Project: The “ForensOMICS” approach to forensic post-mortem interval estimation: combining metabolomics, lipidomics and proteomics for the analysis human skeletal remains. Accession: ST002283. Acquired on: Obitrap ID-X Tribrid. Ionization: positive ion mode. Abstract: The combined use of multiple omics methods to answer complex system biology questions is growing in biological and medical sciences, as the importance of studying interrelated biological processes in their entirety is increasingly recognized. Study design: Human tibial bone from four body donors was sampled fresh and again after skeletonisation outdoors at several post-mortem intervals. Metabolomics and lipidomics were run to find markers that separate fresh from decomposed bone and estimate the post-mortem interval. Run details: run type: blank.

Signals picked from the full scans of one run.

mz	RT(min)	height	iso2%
499.372	6.27	1.9e5	-
508.326	6.27	1.7e5	-
453.399	6.29	3.8e5	-
844.586	6.29	3.6e5	-
718.527	6.29	2.3e5	-
572.933	6.29	3.7e5	-
746.526	6.29	2.9e5	-
504.368	6.29	2.9e5	-
484.381	6.29	2.7e5	-
727.527	6.29	2.7e5	-
622.774	6.29	2.2e5	-
613.096	6.29	2.1e5	-
563.431	6.29	2.0e5	-
528.908	6.29	1.9e5	-
607.764	6.32	4.3e5	-
651.485	6.32	3.6e5	-
640.536	6.33	5.3e5	-
1096.792	6.33	4.7e5	-
666.132	6.33	4.4e5	-
945.651	6.33	3.9e5	-
616.490	6.33	3.6e5	-
569.069	6.33	3.4e5	-
568.478	6.33	3.3e5	-
881.116	6.33	3.2e5	-
1053.769	6.33	3.1e5	-
681.141	6.33	2.9e5	-
1009.743	6.33	2.8e5	-
749.539	6.33	2.7e5	-
910.124	6.33	2.5e5	-
801.062	6.33	2.5e5	-
378.322	6.33	2.5e5	-
740.038	6.33	2.4e5	-
564.251	6.33	2.4e5	-
461.365	6.33	2.3e5	-
848.630	6.33	2.3e5	-
806.076	6.33	2.2e5	-
989.678	6.33	2.2e5	-
607.960	6.33	2.1e5	-
1038.777	6.33	2.0e5	-
671.463	6.33	2.0e5	-
631.449	6.33	1.9e5	-
686.470	6.33	1.8e5	-
593.088	6.34	4.8e5	-
492.364	6.34	4.6e5	-
448.840	6.34	3.2e5	-
656.454	6.34	2.6e5	-
555.466	6.34	2.2e5	-
450.380	6.34	2.0e5	-
793.566	6.34	1.9e5	-
646.500	6.34	1.8e5	-
666.467	6.34	3.0e5	-
607.458	6.34	2.7e5	-
627.102	6.34	2.7e5	-
1229.874	6.34	2.4e5	-
619.439	6.34	2.3e5	-
1012.192	6.34	1.9e5	-
752.516	6.34	1.7e5	-
1170.856	6.34	1.7e5	-
827.589	6.34	1.7e5	-
880.615	6.35	5.5e5	-
629.503	6.35	3.6e5	-
695.510	6.35	3.1e5	-
779.049	6.35	3.1e5	-
686.505	6.35	2.5e5	-
783.562	6.35	2.4e5	-
835.618	6.35	2.2e5	-
762.051	6.35	2.1e5	-
994.751	6.35	2.1e5	-
586.450	6.35	2.0e5	-
849.599	6.35	2.0e5	-
534.388	6.37	5.5e5	-
506.393	6.37	2.9e5	-
564.072	6.42	2.3e5	-
580.931	6.42	2.1e5	-
429.319	6.42	1.9e5	-
710.519	6.42	1.8e5	-
923.637	6.42	5.4e5	-
993.748	6.42	5.0e5	-
1213.878	6.42	4.9e5	-
865.595	6.42	4.6e5	-
524.452	6.42	4.3e5	-
585.477	6.42	4.2e5	-
594.947	6.42	3.9e5	-
757.035	6.42	3.7e5	-
700.557	6.42	3.5e5	-
480.426	6.42	3.3e5	-
804.604	6.42	3.1e5	-
833.639	6.42	3.1e5	-
740.037	6.42	3.1e5	-
524.416	6.42	3.0e5	-
409.372	6.42	2.9e5	-
1097.795	6.42	2.9e5	-
777.577	6.42	2.8e5	-
783.562	6.42	2.8e5	-
965.717	6.42	2.7e5	-
1141.821	6.42	2.7e5	-
568.442	6.42	2.6e5	-
835.619	6.42	2.5e5	-
492.866	6.42	2.5e5	-
674.501	6.42	2.5e5	-
1185.846	6.42	2.4e5	-
596.510	6.42	2.4e5	-
681.140	6.42	2.3e5	-
848.631	6.42	2.1e5	-
966.694	6.42	2.1e5	-
946.654	6.42	2.0e5	-
563.431	6.42	1.8e5	-
931.636	6.42	1.7e5	-
684.562	6.42	5.1e5	-
817.644	6.42	4.9e5	-
1052.766	6.42	4.8e5	-
761.547	6.42	4.5e5	-
651.121	6.42	4.3e5	-
887.609	6.42	4.2e5	-
773.618	6.42	4.0e5	-
805.573	6.42	3.6e5	-
909.622	6.42	3.2e5	-
624.957	6.42	3.2e5	-
629.972	6.42	2.7e5	-
696.012	6.42	2.6e5	-
627.771	6.42	2.3e5	-
849.598	6.42	2.3e5	-
989.677	6.42	1.9e5	-
690.996	6.43	5.2e5	-
541.451	6.43	4.7e5	-
945.651	6.43	4.3e5	-
673.529	6.43	3.8e5	-
877.664	6.43	3.6e5	-
641.777	6.43	3.4e5	-
443.337	6.43	3.0e5	-
784.063	6.43	2.7e5	-
1126.830	6.43	2.5e5	-
745.587	6.43	2.4e5	-
730.568	6.43	2.3e5	-
487.361	6.43	2.1e5	-
543.397	6.43	2.1e5	-
771.553	6.43	2.1e5	-
504.702	6.43	1.8e5	-
569.070	6.44	3.0e5	-
504.368	6.45	2.1e5	-
878.641	6.48	5.5e5	-
1184.844	6.48	5.3e5	-
629.469	6.48	5.3e5	-
598.490	6.48	5.3e5	-
585.442	6.48	5.0e5	-
733.551	6.48	4.8e5	-
1140.818	6.48	4.7e5	-
739.537	6.48	4.2e5	-
744.584	6.48	4.1e5	-
656.531	6.48	3.8e5	-
922.668	6.48	3.6e5	-
1228.871	6.48	3.5e5	-
642.515	6.48	3.4e5	-
619.439	6.48	3.1e5	-
612.505	6.48	3.0e5	-
695.481	6.48	2.5e5	-
612.469	6.48	2.4e5	-
727.527	6.48	2.3e5	-
994.751	6.48	2.2e5	-
966.694	6.48	2.1e5	-
621.441	6.48	2.0e5	-
950.725	6.48	2.0e5	-
806.077	6.48	1.9e5	-
1199.772	6.48	4.1e5	-
1217.753	6.48	2.9e5	-
1221.830	6.48	1.7e5	-
627.437	6.49	3.0e5	-
624.390	6.49	2.7e5	-
695.148	6.49	1.9e5	-
910.625	6.49	1.8e5	-
623.387	6.50	3.5e5	-
1216.750	6.50	4.7e5	-
931.636	6.50	1.8e5	-
1200.776	6.51	3.0e5	-
718.527	6.51	1.9e5	-
531.387	6.51	1.7e5	-
510.034	6.54	3.3e5	-
622.774	6.54	2.2e5	-
651.456	6.55	4.1e5	-
908.651	6.55	2.0e5	-
695.148	6.55	1.7e5	-
740.039	6.57	2.1e5	-
534.722	6.57	1.8e5	-
728.266	6.57	5.5e5	53
642.479	6.57	3.4e5	-
569.069	6.57	3.4e5	-
627.102	6.57	3.3e5	-
514.377	6.57	2.8e5	-
651.986	6.57	2.3e5	-
627.771	6.57	2.2e5	-
881.116	6.57	1.9e5	-
752.517	6.57	1.9e5	-
827.589	6.57	1.9e5	-
790.551	6.57	1.8e5	-
806.077	6.57	1.8e5	-
761.583	6.57	1.8e5	-
745.587	6.57	1.8e5	-
903.130	6.57	1.7e5	-
619.439	6.59	2.3e5	-
539.384	6.60	5.2e5	-
